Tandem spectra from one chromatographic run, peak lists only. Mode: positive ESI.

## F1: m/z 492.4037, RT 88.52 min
-----
180.1002 [2],
269.0877 [3],
270.2870 [9],
307.2550 [3],
308.6801 [3],
317.1013 [3],
360.1815 [3],
406.1951 [2],
407.2727 [14],
410.0273 [5],
410.8108 [4],
418.4046 [6],
424.1674 [2],
430.3804 [5],
432.1732 [24],
433.2090 [4],
434.4158 [4],
435.9645 [4],
447.3573 [100],
456.2990 [3],
474.3929 [23],
475.3513 [23]
-----

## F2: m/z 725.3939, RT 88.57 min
-----
340.0536 [5],
351.2978 [19],
355.3439 [3],
364.2815 [5],
365.3352 [3],
601.4898 [2],
605.6012 [14],
626.7257 [10],
627.5591 [100],
637.3389 [5],
640.2164 [6],
643.2991 [6],
651.6104 [4],
664.8457 [6],
665.5721 [5],
666.6106 [4],
680.5616 [4],
681.6238 [11],
682.6226 [4],
706.6494 [9],
707.5095 [15],
708.4435 [14]
-----

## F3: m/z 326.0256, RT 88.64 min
-----
222.9927 [2],
223.9775 [5],
224.9781 [32],
233.0359 [1],
248.9730 [1],
266.0049 [41],
266.9888 [100],
284.0148 [2],
284.9993 [2]
-----

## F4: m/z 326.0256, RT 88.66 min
-----
110.0736 [3],
137.0728 [5],
153.0302 [3],
171.0686 [3],
181.2099 [3],
183.0961 [3],
209.2485 [4],
221.0683 [3],
225.9038 [3],
237.2557 [5],
243.9668 [6],
247.1725 [3],
249.1281 [3],
251.1225 [6],
265.0799 [4],
265.9563 [100],
266.9605 [40],
267.9468 [3],
281.2765 [4],
294.2640 [4],
308.2656 [29],
309.0520 [4]
-----

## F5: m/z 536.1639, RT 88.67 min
-----
93.0204 [2],
132.9643 [2],
147.0657 [2],
149.0445 [61],
158.9265 [2],
160.7990 [1],
167.0551 [15],
221.0834 [14],
223.0627 [9],
225.0420 [7],
239.0954 [5],
281.0505 [75],
297.0832 [2],
299.0610 [100],
326.9663 [4],
341.0162 [7],
344.9756 [30],
355.0715 [3],
359.0275 [13],
415.0349 [30],
417.8557 [8],
476.8714 [5]
-----

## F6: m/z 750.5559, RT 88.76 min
-----
361.4410 [14],
364.3774 [36],
365.2849 [21],
366.2731 [25],
386.3090 [28],
390.3289 [100],
609.5541 [77],
645.8796 [13],
652.7018 [37],
665.4069 [60],
668.1050 [18],
689.3901 [18],
690.4307 [29],
692.3213 [41],
697.7848 [13],
704.8585 [15],
705.5557 [16],
707.5862 [32],
715.6624 [14],
732.0028 [29],
732.8773 [39],
733.7413 [38]
-----

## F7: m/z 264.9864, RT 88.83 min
-----
81.0572 [5],
97.1100 [6],
135.0966 [7],
137.0433 [5],
141.1286 [9],
149.0629 [8],
151.1928 [4],
155.0766 [4],
163.1279 [8],
165.1305 [4],
181.1011 [5],
205.1022 [6],
206.0861 [3],
207.0593 [4],
209.1905 [7],
219.1682 [7],
222.9833 [7],
229.1486 [5],
237.2352 [7],
246.1371 [7],
247.2021 [100],
247.9999 [4]
-----

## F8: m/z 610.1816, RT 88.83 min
-----
122.1148 [1],
149.0445 [19],
167.0554 [4],
220.1709 [1],
221.0837 [26],
225.0439 [2],
239.0939 [11],
266.9975 [2],
268.9798 [1],
281.0499 [15],
283.2624 [11],
285.0090 [29],
299.0609 [18],
344.9724 [3],
355.0690 [100],
373.0846 [2],
373.7478 [1],
400.9840 [10],
410.1817 [1],
415.0355 [7],
418.9948 [6],
547.4546 [1]
-----

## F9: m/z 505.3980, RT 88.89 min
-----
347.3674 [7],
357.1902 [7],
362.7474 [9],
375.2745 [10],
401.4125 [6],
405.4857 [7],
411.2531 [7],
420.3669 [8],
421.1845 [12],
423.2204 [20],
429.3509 [7],
431.2278 [17],
445.1504 [41],
449.5400 [7],
459.5160 [6],
461.3383 [6],
462.4267 [6],
469.2532 [11],
477.9432 [8],
487.3730 [100],
488.2939 [17],
496.8949 [16]
-----

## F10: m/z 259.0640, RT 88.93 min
-----
73.0970 [11],
90.0535 [41],
113.1181 [14],
147.1312 [15],
157.0611 [36],
161.1642 [25],
175.1498 [36],
181.2200 [15],
182.1260 [15],
185.2085 [12],
187.1926 [14],
189.1982 [24],
192.8093 [25],
199.0802 [8],
201.1316 [35],
202.1180 [15],
203.1899 [43],
213.1039 [90],
217.0860 [100],
227.0523 [19],
240.9915 [78],
241.9622 [80]
-----

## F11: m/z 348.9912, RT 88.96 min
-----
95.0858 [44],
96.9890 [30],
109.1003 [48],
112.0754 [75],
123.1164 [41],
133.9594 [29],
149.0213 [35],
149.1306 [50],
160.0354 [28],
163.0719 [29],
175.1694 [29],
179.0099 [30],
182.1271 [30],
184.9851 [100],
229.2393 [31],
253.2736 [28],
280.7019 [29],
288.9831 [86],
314.8526 [28],
330.2032 [37]
-----

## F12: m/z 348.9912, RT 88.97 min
-----
135.9677 [12],
162.9941 [24],
172.2037 [8],
179.0941 [11],
183.0112 [13],
191.2041 [8],
195.0728 [7],
196.1302 [9],
243.1075 [14],
249.2051 [16],
267.0307 [37],
271.0900 [9],
273.0415 [36],
277.2163 [9],
287.2575 [22],
288.1310 [14],
289.2736 [11],
290.2359 [14],
291.2462 [10],
303.2628 [13],
330.2578 [46],
331.1673 [100]
-----

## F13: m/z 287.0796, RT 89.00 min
-----
95.0804 [2],
104.9625 [14],
139.0209 [2],
153.1567 [1],
155.0945 [7],
161.0590 [3],
171.1427 [3],
174.9835 [5],
176.9938 [100],
183.0304 [1],
205.0429 [11],
217.0473 [2],
223.1535 [2],
225.0229 [4],
226.9245 [14],
229.0377 [3],
241.1195 [6],
243.2148 [1],
245.2199 [8],
259.1272 [6],
269.0677 [30],
270.0020 [3]
-----

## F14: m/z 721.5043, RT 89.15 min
-----
287.0707 [16],
397.2975 [17],
437.3102 [28],
477.2931 [21],
499.5829 [16],
503.1840 [25],
554.9373 [19],
578.6626 [17],
589.5221 [24],
601.4440 [16],
623.5545 [34],
633.5968 [30],
636.1724 [30],
647.5996 [20],
658.1062 [20],
661.1387 [67],
662.2767 [20],
663.1833 [19],
685.3438 [19],
702.7491 [29],
703.4672 [100],
704.4348 [61]
-----

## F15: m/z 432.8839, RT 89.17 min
-----
208.8795 [11],
210.9147 [9],
212.9749 [1],
268.9258 [5],
319.0050 [12],
320.8721 [100],
322.8682 [70],
347.9743 [1],
372.1917 [1],
373.1617 [2],
414.4119 [3],
415.2804 [5]
-----

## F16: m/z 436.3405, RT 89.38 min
-----
179.9778 [14],
269.1331 [15],
283.1714 [9],
322.0116 [9],
322.9332 [80],
323.9133 [57],
325.0922 [68],
325.8935 [10],
326.8662 [19],
331.1266 [10],
349.3607 [14],
351.0877 [16],
376.1448 [10],
377.1096 [12],
391.3659 [48],
393.2589 [10],
394.9190 [13],
400.2836 [12],
408.3387 [10],
418.3697 [75],
419.2843 [39],
436.3360 [100]
-----

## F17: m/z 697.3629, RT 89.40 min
-----
305.3030 [3],
311.2748 [22],
312.3472 [3],
323.3228 [12],
339.7773 [3],
467.3447 [4],
533.0884 [2],
546.0585 [3],
577.5519 [16],
581.3992 [2],
599.5167 [100],
609.5551 [2],
611.6047 [2],
612.4503 [2],
623.4206 [3],
637.2980 [8],
639.0837 [3],
653.6137 [3],
661.8176 [2],
678.6617 [4],
679.4786 [15],
680.4199 [17]
-----

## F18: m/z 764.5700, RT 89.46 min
-----
183.9722 [4],
309.2664 [2],
497.1832 [1],
579.6361 [2],
592.8979 [2],
599.8264 [2],
605.6584 [2],
623.5144 [100],
624.4238 [3],
678.6174 [3],
679.4092 [4],
703.5087 [2],
704.3743 [1],
706.1287 [2],
706.9266 [5],
720.3723 [2],
721.3975 [3],
729.3287 [1],
734.6290 [2],
746.6796 [10],
747.6367 [6],
755.3351 [2]
-----

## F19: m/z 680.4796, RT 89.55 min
-----
325.3352 [6],
326.0822 [5],
335.2097 [6],
382.3173 [12],
398.8706 [5],
438.4013 [7],
448.4423 [6],
494.1463 [6],
574.0611 [7],
592.4676 [7],
595.4003 [19],
596.7946 [7],
606.5880 [13],
620.3276 [17],
621.7388 [11],
622.9990 [5],
624.5200 [50],
627.5274 [7],
637.7998 [10],
644.7602 [12],
662.5693 [100],
663.4623 [34]
-----

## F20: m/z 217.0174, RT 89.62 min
-----
103.0013 [6],
111.0839 [10],
115.1094 [22],
123.0214 [6],
133.0850 [9],
138.0115 [12],
142.9665 [3],
155.1350 [43],
157.1256 [87],
158.0991 [23],
161.0484 [22],
171.1945 [3],
173.0674 [55],
175.1113 [30],
175.9976 [6],
184.1331 [3],
199.1734 [100],
200.1687 [13]
-----

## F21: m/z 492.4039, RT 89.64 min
-----
211.1342 [2],
270.1557 [6],
306.2187 [3],
325.1294 [5],
328.1067 [4],
392.6863 [2],
407.0995 [10],
410.0931 [4],
411.0567 [3],
416.4242 [4],
418.1785 [4],
431.1815 [2],
432.2981 [10],
433.2720 [4],
434.1194 [3],
446.3411 [4],
447.3504 [100],
448.3297 [3],
450.0851 [3],
474.4264 [31],
475.4214 [7],
483.8280 [4]
-----

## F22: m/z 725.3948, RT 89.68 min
-----
333.3380 [6],
340.0610 [2],
351.4207 [17],
364.2733 [6],
601.7752 [3],
605.6074 [18],
609.4574 [2],
619.2062 [3],
626.6043 [7],
627.5757 [100],
628.2540 [2],
640.0932 [5],
643.4021 [5],
644.1934 [2],
647.4653 [3],
665.5529 [4],
679.4469 [3],
680.9338 [4],
681.6165 [12],
706.7557 [6],
707.5986 [17],
708.4818 [15]
-----

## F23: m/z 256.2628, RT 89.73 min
-----
102.0754 [13],
130.1290 [6],
137.1215 [14],
166.1620 [2],
182.1829 [3],
183.1309 [6],
193.1418 [3],
195.0920 [3],
196.1942 [16],
198.1990 [6],
199.1563 [7],
210.1359 [7],
210.9765 [8],
212.0686 [5],
214.2624 [21],
220.2198 [12],
223.0034 [8],
226.2661 [4],
228.2052 [12],
236.8569 [9],
238.1434 [100],
239.1549 [63]
-----

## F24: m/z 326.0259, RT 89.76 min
-----
222.9925 [2],
223.9776 [5],
224.9782 [32],
233.0361 [1],
248.9720 [1],
266.0049 [40],
266.9889 [100],
284.0154 [2],
284.9992 [2]
-----

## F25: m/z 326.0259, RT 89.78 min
-----
138.0083 [3],
151.1904 [3],
179.9074 [2],
181.1624 [3],
182.1412 [3],
192.8388 [4],
209.1734 [3],
237.0435 [4],
238.0782 [2],
249.2288 [3],
251.1866 [6],
265.1657 [6],
265.9571 [100],
267.0127 [53],
268.1996 [6],
280.1168 [3],
284.0513 [4],
289.1387 [4],
290.2409 [10],
307.2302 [16],
308.1911 [29],
309.1936 [11]
-----

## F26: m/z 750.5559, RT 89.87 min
-----
341.2149 [17],
361.3210 [16],
364.2273 [37],
365.3513 [51],
387.4730 [22],
390.3108 [88],
586.0944 [19],
609.5706 [69],
651.8035 [29],
652.6665 [68],
663.0303 [30],
665.1855 [53],
668.2797 [24],
687.8408 [18],
690.1825 [43],
691.8353 [16],
692.7351 [24],
707.5049 [100],
714.6755 [34],
731.7677 [45],
732.5514 [67],
733.5187 [38]
-----

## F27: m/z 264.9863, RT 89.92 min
-----
81.0578 [7],
107.1170 [3],
123.0288 [2],
125.0467 [3],
127.0664 [2],
135.1481 [8],
137.1074 [5],
149.1058 [6],
151.1760 [11],
163.1177 [5],
165.1483 [8],
167.1915 [2],
173.0553 [4],
177.1377 [5],
191.0757 [8],
192.0666 [3],
195.0782 [6],
205.1889 [3],
207.2283 [3],
222.9926 [2],
247.1230 [100],
248.1006 [8]
-----

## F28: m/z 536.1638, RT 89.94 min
-----
101.0981 [2],
147.0662 [2],
149.0445 [53],
159.8396 [2],
167.0550 [11],
221.0834 [12],
223.0628 [10],
239.0966 [5],
253.0190 [2],
281.0506 [77],
297.0806 [4],
299.0610 [100],
320.9070 [2],
326.9661 [3],
341.0173 [11],
344.9756 [17],
359.0281 [15],
406.3151 [2],
415.0356 [55],
417.8568 [3],
476.8680 [11],
503.1048 [7]
-----

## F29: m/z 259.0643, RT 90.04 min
-----
71.0462 [11],
90.1234 [19],
125.1620 [14],
130.0174 [8],
139.1423 [8],
147.0299 [7],
157.0986 [12],
161.1079 [7],
173.1792 [17],
176.0500 [11],
177.1266 [38],
184.0711 [8],
199.1513 [38],
202.0132 [7],
203.1260 [39],
205.0430 [10],
213.1513 [94],
214.1929 [7],
215.1249 [18],
217.0900 [95],
231.1790 [16],
241.2297 [100]
-----

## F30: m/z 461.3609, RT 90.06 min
-----
141.1053 [22],
155.1393 [20],
195.0907 [16],
255.1982 [21],
289.1414 [57],
295.0535 [14],
303.2211 [55],
307.0920 [24],
317.1281 [16],
321.2661 [23],
329.1931 [27],
373.3283 [38],
379.1752 [15],
399.4270 [18],
401.2097 [40],
403.1633 [18],
404.3856 [18],
405.2005 [17],
418.2863 [26],
434.3434 [16],
443.2944 [100],
444.2800 [21]
-----

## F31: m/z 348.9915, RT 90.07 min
-----
95.0461 [31],
103.0595 [35],
103.9248 [27],
104.9915 [46],
109.1005 [74],
112.0753 [100],
120.1367 [31],
123.1180 [48],
126.1353 [30],
135.1156 [38],
149.0215 [44],
151.1099 [33],
184.9851 [100],
211.1296 [34],
260.2333 [33],
288.9817 [59],
289.1455 [46],
291.0324 [31],
329.2073 [33],
331.2330 [59]
-----

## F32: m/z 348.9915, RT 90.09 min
-----
163.1016 [16],
177.0863 [15],
186.1605 [12],
205.0921 [12],
218.1155 [8],
223.1184 [10],
234.2719 [14],
247.0453 [23],
261.1415 [11],
263.2048 [8],
267.0177 [39],
271.1518 [14],
287.2677 [17],
288.1307 [14],
289.1081 [19],
291.2159 [30],
304.7877 [12],
307.1229 [17],
313.2988 [19],
322.3391 [7],
330.2971 [25],
331.2605 [100]
-----

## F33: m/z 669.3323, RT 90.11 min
-----
235.0417 [20],
283.2065 [67],
295.3183 [52],
308.8555 [22],
311.2440 [77],
312.2675 [32],
339.8138 [26],
499.3503 [19],
519.1385 [30],
567.4746 [25],
571.5977 [24],
581.3590 [21],
583.9344 [66],
584.9717 [25],
587.3522 [32],
595.5222 [21],
609.1829 [100],
611.1912 [78],
626.6006 [21],
650.6340 [23],
651.4238 [55],
652.3682 [99]
-----

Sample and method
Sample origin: Mus musculus
Instrument: LTQ Orbitrap Velos
Preparation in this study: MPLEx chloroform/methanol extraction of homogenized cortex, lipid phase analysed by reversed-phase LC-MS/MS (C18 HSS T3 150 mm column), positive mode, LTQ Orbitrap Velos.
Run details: material: brain cortex; strain: C57BL/6J; method: LC-MS/MS lipidomics, positive mode, C18 150 mm; extract: MPLEx chloroform/methanol, lipid phase; treatment: West Nile virus E218A mutant; time: 4 days
Data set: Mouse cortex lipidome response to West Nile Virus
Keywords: omics, lipidomics, WNV
Accession: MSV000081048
